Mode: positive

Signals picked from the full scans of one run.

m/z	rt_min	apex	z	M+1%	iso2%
666.281	6.39	4.4e1	-	-	-
323.110	6.39	4.1e1	-	-	-
525.188	6.41	7.6e2	1	33	11
397.037	6.41	5.1e2	-	-	-
191.141	6.41	3.3e2	1	17	-
399.033	6.41	2.1e2	1	23	-
408.985	6.41	1.9e2	1	20	53
161.094	6.41	1.8e2	1	13	-
179.104	6.41	1.6e2	-	-	-
507.180	6.41	1.3e2	1	30	-
421.180	6.41	1.3e2	-	-	-
163.109	6.41	1.1e2	-	-	-
207.099	6.41	1.0e2	-	-	-
366.036	6.41	1.0e2	-	-	-
189.089	6.41	9.3e1	-	-	-
395.035	6.41	8.0e1	-	-	-
940.236	6.41	6.3e1	-	-	-
648.263	6.41	4.2e1	-	-	-
631.268	6.43	1.7e3	1	41	14
677.273	6.43	9.2e2	1	41	-
693.268	6.43	6.6e2	1	40	-
645.242	6.43	9.9e1	-	-	-
649.273	6.43	9.5e1	-	-	-
133.101	6.43	7.5e1	-	-	-
554.208	6.44	2.8e2	1	39	-
725.253	6.44	1.3e2	1	52	-
510.215	6.44	8.3e1	-	-	-
733.186	6.46	5.4e1	-	-	-
122.058	6.48	3.7e1	-	-	-
154.967	6.50	3.8e1	-	-	-
807.297	6.58	9.8e1	1	50	-
683.248	6.58	3.7e1	-	-	-
661.247	6.61	1.8e2	1	34	-
662.248	6.61	9.7e1	-	-	-
790.296	6.63	4.2e1	1	63	-
154.965	6.63	3.8e1	-	-	-
366.031	6.65	4.5e1	-	-	-
397.038	6.67	1.9e2	-	-	-
649.274	6.68	2.6e2	1	37	-
399.038	6.68	1.2e2	-	-	-
543.198	6.68	1.0e2	1	36	-
587.276	6.68	9.4e1	-	-	-
599.121	6.68	5.3e1	-	-	-
112.015	6.68	5.0e1	-	-	-
663.258	6.70	6.8e2	1	41	13
601.258	6.70	2.8e2	-	-	-
695.251	6.70	1.1e2	1	43	-
645.251	6.70	8.9e1	-	-	-
619.270	6.70	7.1e1	1	42	-
646.246	6.70	4.9e1	-	-	-
617.256	6.70	4.7e1	-	-	-
540.184	6.72	5.4e1	-	-	-
681.264	6.72	5.0e1	-	-	-
701.191	6.72	4.6e1	-	-	-
647.265	6.73	5.7e2	1	42	-
631.270	6.73	1.4e2	1	38	-
111.017	6.73	1.2e2	-	-	-
603.265	6.73	6.8e1	1	38	-
679.258	6.75	7.3e1	-	-	-
691.251	6.75	4.0e1	-	-	-
115.963	6.77	2.6e2	-	-	-
140.988	6.84	7.0e1	-	-	-
512.198	6.89	6.8e1	-	-	-
643.237	6.89	5.0e1	-	-	-
633.248	6.90	5.3e2	1	41	11
615.238	6.90	4.4e2	-	-	-
617.252	6.90	1.7e2	1	43	-
645.248	6.90	1.4e2	-	-	-
647.255	6.90	1.1e2	-	-	-
631.255	6.90	8.2e1	-	-	-
287.135	6.90	7.8e1	-	-	-
665.258	6.90	6.8e1	-	-	-
571.246	6.90	6.0e1	-	-	-
331.122	6.90	6.0e1	-	-	-
935.372	6.90	4.6e1	-	-	-
651.253	6.90	4.4e1	-	-	-
625.238	6.90	4.3e1	2	73	-
694.280	6.94	4.4e1	-	-	-
616.240	6.96	1.7e2	-	-	-
693.267	6.96	1.0e2	1	47	-
677.270	6.96	7.9e1	-	-	-
125.964	6.97	4.4e1	-	-	-
691.254	6.99	4.5e1	-	-	-
662.255	6.99	4.4e1	-	-	-
587.275	6.99	3.7e1	-	-	-
691.265	7.04	4.3e1	-	-	-
137.963	7.06	5.7e1	-	-	-
111.017	7.09	8.8e1	-	-	-
112.015	7.09	4.5e1	-	-	-
140.988	7.11	7.5e1	-	-	-
616.277	7.18	4.3e1	-	-	-
182.962	7.18	3.7e1	-	-	-
423.053	7.19	6.9e1	-	-	-
139.987	7.19	4.4e1	-	-	-
425.046	7.19	3.7e1	-	-	-
201.044	7.23	6.3e2	1	20	8
615.271	7.24	9.2e1	-	-	-
691.259	7.26	4.7e1	-	-	-
112.015	7.35	5.1e1	-	-	-
647.266	7.43	9.3e1	-	-	-
629.256	7.47	4.7e1	-	-	-
186.954	7.48	4.5e1	-	-	-
661.245	7.53	3.1e2	1	39	-
644.237	7.53	6.1e1	-	-	-
158.960	7.55	1.3e2	-	-	-
677.242	7.64	7.1e1	-	-	-
140.951	7.64	6.9e1	-	-	-
675.253	7.64	4.5e1	-	-	-
643.232	7.65	1.5e2	-	-	-
186.959	7.69	9.2e1	-	-	-
571.248	7.69	8.7e1	-	-	-
133.974	7.72	6.3e1	-	-	-
117.959	7.77	1.2e2	-	-	-
140.951	7.77	6.8e1	-	-	-
111.017	7.99	1.4e2	-	-	-
112.015	8.08	7.1e1	-	-	-
187.922	8.08	3.8e1	-	-	-
101.965	8.09	5.7e1	-	-	-
141.958	8.16	9.6e1	-	-	-
111.017	8.18	1.7e2	-	-	-
408.985	8.20	5.7e1	-	-	-
139.986	8.32	5.1e1	-	-	-
140.991	8.55	7.4e1	-	-	-
599.256	8.55	4.4e1	-	-	-
138.978	8.64	9.5e1	-	-	-
125.963	8.64	4.5e1	-	-	-
111.017	8.76	1.5e2	-	-	-
113.963	8.83	9.7e1	-	-	-
112.016	8.83	7.2e1	-	-	-
140.953	8.91	6.7e1	-	-	-
101.008	8.94	6.3e1	-	-	-
133.974	8.96	4.9e1	-	-	-
111.017	9.03	1.9e2	-	-	-
186.967	9.05	7.6e1	-	-	-
323.038	9.06	4.8e1	-	-	-
243.879	9.10	3.8e1	-	-	-
101.506	9.11	6.6e1	-	-	-
187.923	9.11	4.0e1	-	-	-
112.015	9.17	7.5e1	-	-	-
133.976	9.17	4.8e1	-	-	-
466.216	9.18	9.0e1	-	-	-
474.241	9.20	1.2e2	1	30	-
489.097	9.20	8.7e1	1	27	49
488.255	9.20	4.8e1	-	-	-
387.173	9.22	8.1e2	1	29	-
418.216	9.22	1.7e2	1	28	-
121.063	9.22	1.4e2	-	-	-
105.069	9.22	7.4e1	-	-	-
323.040	9.22	5.7e1	-	-	-
432.231	9.22	3.8e1	-	-	-
140.989	9.25	6.7e1	-	-	-
101.964	9.27	6.2e1	-	-	-
111.016	9.34	1.7e2	-	-	-
184.984	9.34	7.8e1	-	-	-
112.014	9.34	6.6e1	-	-	-
139.984	9.34	4.4e1	-	-	-
137.961	9.39	4.5e1	-	-	-
158.960	9.40	9.6e1	-	-	-
133.974	9.47	5.1e1	-	-	-
139.987	9.81	4.9e1	-	-	-
243.883	9.81	3.8e1	-	-	-
184.984	9.96	7.4e1	-	-	-
187.927	10.02	4.1e1	-	-	-
243.881	10.07	4.2e1	-	-	-
112.014	10.10	7.1e1	-	-	-
137.963	10.29	4.4e1	-	-	-
138.979	10.36	7.6e1	-	-	-
112.015	10.44	7.2e1	-	-	-
186.968	10.46	5.8e1	-	-	-
139.987	10.47	4.6e1	-	-	-
187.923	10.54	3.9e1	-	-	-
140.991	10.59	7.6e1	-	-	-
354.278	10.61	4.2e1	-	-	-
112.015	10.71	7.3e1	-	-	-
243.881	10.90	4.7e1	-	-	-
139.988	10.97	5.1e1	-	-	-
186.977	10.97	4.1e1	-	-	-
137.963	10.97	3.7e1	-	-	-
145.955	10.99	7.1e1	-	-	-
139.985	11.10	4.3e1	-	-	-
140.954	11.10	4.2e1	-	-	-
101.964	11.14	5.4e1	-	-	-
111.017	11.16	2.2e2	-	-	-
112.014	11.16	8.4e1	-	-	-
182.964	11.16	4.8e1	-	-	-
140.990	11.22	6.8e1	-	-	-
243.883	11.31	5.9e1	-	-	-
186.978	11.34	5.0e1	-	-	-
241.883	11.36	3.9e1	-	-	-
133.974	11.44	6.4e1	-	-	-
243.881	11.48	5.8e1	-	-	-
111.017	11.53	2.5e2	-	-	-
112.015	11.56	1.1e2	-	-	-
139.987	11.56	4.8e1	-	-	-
138.978	11.68	7.5e1	-	-	-
243.881	11.77	5.8e1	-	-	-
186.980	11.80	4.0e1	-	-	-
186.974	11.94	5.3e1	-	-	-
528.404	12.02	5.1e1	-	-	-
184.987	12.04	5.6e1	-	-	-
